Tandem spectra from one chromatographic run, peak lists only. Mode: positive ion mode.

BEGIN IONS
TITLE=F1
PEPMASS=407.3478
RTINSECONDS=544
87.097 2
125.000 12
184.073 100
185.075 7
262.252 6
264.269 34
265.271 5
END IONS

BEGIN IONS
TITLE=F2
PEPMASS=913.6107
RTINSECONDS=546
184.074 13
266.997 21
268.007 7
284.002 100
285.002 13
286.009 9
305.982 37
306.983 18
310.016 6
610.586 5
END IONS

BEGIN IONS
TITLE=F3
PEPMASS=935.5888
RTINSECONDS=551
104.107 4
184.073 11
206.052 7
289.990 3
303.987 5
305.922 7
305.980 100
306.983 18
307.988 3
935.597 9
END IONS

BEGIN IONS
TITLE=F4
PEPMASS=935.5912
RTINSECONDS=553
104.107 6
184.071 7
206.056 7
289.977 5
305.981 100
306.980 17
307.977 6
933.166 3
933.571 5
935.590 12
END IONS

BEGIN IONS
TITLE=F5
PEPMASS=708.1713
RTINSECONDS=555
225.060 17
287.008 15
300.064 17
301.059 17
355.073 16
356.071 19
357.071 38
358.069 24
361.032 19
708.170 100
END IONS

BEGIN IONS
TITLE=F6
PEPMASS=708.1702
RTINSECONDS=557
223.062 15
225.061 16
299.062 16
301.061 29
355.069 18
356.069 19
357.070 35
358.068 16
361.026 16
708.170 100
END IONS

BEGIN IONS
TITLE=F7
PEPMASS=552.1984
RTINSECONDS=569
223.063 68
225.043 100
239.096 47
281.053 20
285.008 60
299.062 93
300.062 23
355.069 78
359.028 26
550.628 98
END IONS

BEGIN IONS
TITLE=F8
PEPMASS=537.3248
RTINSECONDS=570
253.042 77
254.048 11
282.280 58
283.281 19
309.104 100
310.110 18
365.167 95
366.168 21
421.226 9
499.275 13
END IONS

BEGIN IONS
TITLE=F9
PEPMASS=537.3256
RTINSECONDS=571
253.042 72
254.039 11
282.280 100
283.283 14
299.307 17
309.104 76
310.107 11
365.168 99
366.171 21
421.229 12
END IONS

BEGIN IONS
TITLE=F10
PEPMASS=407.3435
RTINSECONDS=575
124.999 9
184.073 100
185.075 5
262.254 10
264.270 39
265.273 6
334.240 3
405.329 3
END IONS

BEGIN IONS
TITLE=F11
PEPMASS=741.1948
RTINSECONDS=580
167.056 37
225.043 23
239.096 34
281.051 14
299.061 100
300.063 22
344.978 14
359.029 49
360.029 14
415.037 18
END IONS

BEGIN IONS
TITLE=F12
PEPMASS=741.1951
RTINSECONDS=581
149.045 15
167.056 44
225.043 25
239.095 34
281.051 15
299.062 100
300.062 26
344.977 17
359.028 55
415.037 20
END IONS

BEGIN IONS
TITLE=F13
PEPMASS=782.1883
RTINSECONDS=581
223.065 17
299.063 23
300.062 15
301.060 21
355.069 27
356.070 28
357.068 41
358.067 19
361.026 22
782.189 100
END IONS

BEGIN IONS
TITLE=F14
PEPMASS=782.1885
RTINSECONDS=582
184.073 65
299.063 28
300.064 27
301.059 43
355.072 39
356.068 35
357.068 63
358.070 27
361.025 34
782.189 100
END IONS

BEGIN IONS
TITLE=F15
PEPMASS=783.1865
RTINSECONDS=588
124.992 3
184.074 100
185.074 5
263.129 2
284.053 3
357.068 3
358.072 5
360.024 3
781.188 13
783.191 11
END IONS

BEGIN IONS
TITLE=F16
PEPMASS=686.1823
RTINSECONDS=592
223.064 83
225.045 51
285.006 28
299.060 100
300.059 30
355.071 92
356.071 37
357.070 22
359.033 22
429.087 22
END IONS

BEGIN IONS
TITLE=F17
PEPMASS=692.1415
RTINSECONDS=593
223.063 16
225.060 8
227.044 9
299.063 16
300.069 9
301.064 17
355.070 14
356.072 17
357.066 7
692.136 100
END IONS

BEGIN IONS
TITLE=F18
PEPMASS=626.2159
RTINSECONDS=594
223.065 58
225.045 42
285.011 57
299.062 90
300.063 23
355.070 100
356.069 29
359.028 40
623.030 71
624.038 26
END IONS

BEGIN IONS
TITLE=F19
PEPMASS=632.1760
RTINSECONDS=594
225.040 15
287.011 12
299.062 23
300.062 14
301.061 26
302.060 13
356.068 14
357.061 22
358.067 14
632.169 100
END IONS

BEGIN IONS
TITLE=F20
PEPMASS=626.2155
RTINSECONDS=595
223.064 61
225.042 58
285.010 46
299.061 93
300.066 27
355.070 100
356.068 20
359.028 22
623.032 91
624.034 33
END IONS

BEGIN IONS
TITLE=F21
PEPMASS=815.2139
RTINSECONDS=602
167.055 45
184.074 51
225.045 27
239.096 69
285.011 32
299.062 88
355.072 100
356.072 32
359.031 37
415.038 20
END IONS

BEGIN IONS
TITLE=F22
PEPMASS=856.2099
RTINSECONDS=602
299.062 54
301.060 41
355.069 89
356.071 85
357.069 100
358.068 47
359.029 34
361.026 42
373.100 33
856.206 89
END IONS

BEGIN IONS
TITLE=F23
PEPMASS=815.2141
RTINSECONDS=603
167.055 53
184.074 58
225.043 37
239.096 70
285.010 42
299.062 100
300.062 23
355.070 99
356.071 28
359.029 37
END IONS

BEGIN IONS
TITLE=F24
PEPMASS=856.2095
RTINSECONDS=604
223.063 36
299.062 42
355.070 64
356.069 76
357.068 100
358.069 54
359.027 39
360.029 37
361.029 43
856.204 74
END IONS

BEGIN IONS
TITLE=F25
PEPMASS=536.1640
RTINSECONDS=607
167.056 41
281.049 18
282.277 66
299.061 100
299.309 15
300.063 30
301.060 15
344.974 19
359.030 14
415.038 13
END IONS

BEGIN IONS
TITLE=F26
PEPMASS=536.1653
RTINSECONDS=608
167.056 37
225.044 11
239.096 12
281.052 17
282.279 21
299.062 100
300.062 25
301.059 11
344.977 19
415.037 14
END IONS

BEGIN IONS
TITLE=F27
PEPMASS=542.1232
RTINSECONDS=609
167.055 4
168.055 4
169.053 3
299.060 3
300.063 5
301.060 13
302.060 7
347.972 4
418.034 4
542.121 100
END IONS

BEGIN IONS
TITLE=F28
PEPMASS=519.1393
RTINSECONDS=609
149.042 13
167.055 52
225.044 17
239.095 16
281.051 16
283.029 11
299.061 100
300.062 19
301.065 12
344.977 25
END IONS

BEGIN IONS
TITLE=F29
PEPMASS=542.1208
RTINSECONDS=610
167.058 6
282.283 6
283.052 5
283.291 6
300.064 12
301.063 13
302.063 7
303.054 5
348.978 6
542.122 100
END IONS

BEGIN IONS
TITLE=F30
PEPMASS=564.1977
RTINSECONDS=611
281.296 13
282.280 100
283.283 22
299.303 12
300.311 4
309.325 19
310.264 6
310.311 99
311.316 21
327.337 20
END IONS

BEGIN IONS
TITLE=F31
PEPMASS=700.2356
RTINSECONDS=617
223.064 32
225.045 30
285.014 42
299.060 64
300.064 15
355.070 100
356.073 28
357.067 15
359.029 51
371.099 22
END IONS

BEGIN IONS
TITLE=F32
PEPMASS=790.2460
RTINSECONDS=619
184.074 21
237.080 100
285.011 30
299.063 72
300.065 24
355.071 99
356.071 30
359.027 60
371.102 23
429.087 21
END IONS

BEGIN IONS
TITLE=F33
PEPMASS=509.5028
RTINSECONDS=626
226.218 12
253.267 6
254.248 100
255.251 16
271.274 16
281.291 12
282.281 93
283.279 28
299.306 15
310.306 11
END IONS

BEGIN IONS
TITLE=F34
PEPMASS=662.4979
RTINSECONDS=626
136.063 100
137.061 5
439.200 5
495.265 23
551.321 13
552.335 7
553.335 5
568.198 4
607.391 8
END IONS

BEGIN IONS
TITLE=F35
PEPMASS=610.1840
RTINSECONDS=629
167.055 29
221.085 17
239.096 71
285.012 46
299.060 51
300.060 20
355.069 100
356.072 43
357.070 20
418.996 23
END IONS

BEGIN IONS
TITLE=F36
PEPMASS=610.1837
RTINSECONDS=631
167.056 34
239.095 68
240.096 16
285.010 59
299.062 62
300.062 18
355.070 100
356.071 37
357.068 19
418.995 24
END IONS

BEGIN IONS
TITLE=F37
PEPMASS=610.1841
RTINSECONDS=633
167.056 28
221.085 14
239.095 57
285.010 51
299.062 54
300.062 12
355.070 100
356.070 38
357.068 18
418.995 21
END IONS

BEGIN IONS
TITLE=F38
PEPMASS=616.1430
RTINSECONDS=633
167.055 45
239.095 58
241.093 61
287.008 49
301.058 54
356.070 50
357.068 100
358.068 76
359.066 46
616.141 83
END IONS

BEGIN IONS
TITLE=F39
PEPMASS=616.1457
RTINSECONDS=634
239.096 51
240.097 48
241.091 48
287.007 68
301.059 56
356.072 52
357.068 100
358.070 73
359.065 39
616.140 57
END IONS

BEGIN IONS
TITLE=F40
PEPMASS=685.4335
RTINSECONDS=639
683.500 4
685.435 100
END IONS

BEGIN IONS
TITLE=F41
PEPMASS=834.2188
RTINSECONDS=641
223.065 49
225.041 22
285.012 26
299.066 57
300.062 18
355.072 100
356.072 26
359.031 34
371.104 26
429.089 17
END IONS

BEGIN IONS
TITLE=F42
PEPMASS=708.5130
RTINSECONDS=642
439.204 18
495.264 100
496.271 29
497.273 10
551.327 73
552.334 40
607.392 64
608.398 30
663.454 45
664.452 24
END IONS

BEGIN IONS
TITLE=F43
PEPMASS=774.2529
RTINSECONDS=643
223.065 32
285.009 32
299.065 49
300.064 15
355.070 100
356.069 22
357.065 16
359.028 32
371.103 30
373.082 14
END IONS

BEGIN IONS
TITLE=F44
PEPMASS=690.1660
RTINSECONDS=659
167.055 40
225.043 32
239.094 52
241.091 42
357.069 36
359.029 43
360.031 54
361.029 100
362.025 53
690.159 61
END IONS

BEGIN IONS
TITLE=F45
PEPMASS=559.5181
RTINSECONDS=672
445.226 3
559.517 100
END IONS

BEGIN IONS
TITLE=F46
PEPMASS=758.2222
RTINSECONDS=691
167.055 33
225.044 32
239.094 57
299.062 100
300.061 25
301.057 18
355.069 24
359.029 45
415.037 21
429.092 20
END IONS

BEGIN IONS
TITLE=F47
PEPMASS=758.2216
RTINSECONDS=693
167.055 45
225.044 28
239.094 43
299.062 100
300.065 24
355.069 30
359.027 53
360.026 20
415.037 24
503.104 20
END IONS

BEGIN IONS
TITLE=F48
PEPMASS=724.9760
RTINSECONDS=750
622.029 13
681.953 15
683.957 22
701.962 100
702.973 15
703.956 51
704.961 12
711.955 15
713.960 12
724.978 12
END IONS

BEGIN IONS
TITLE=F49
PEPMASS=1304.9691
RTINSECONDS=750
622.029 4
683.953 14
685.956 9
701.964 100
702.962 14
703.959 40
711.954 12
713.960 4
724.977 4
1304.973 16
END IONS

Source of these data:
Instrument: maXis
This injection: run type: blank
Project: S aureus infection biomarkers
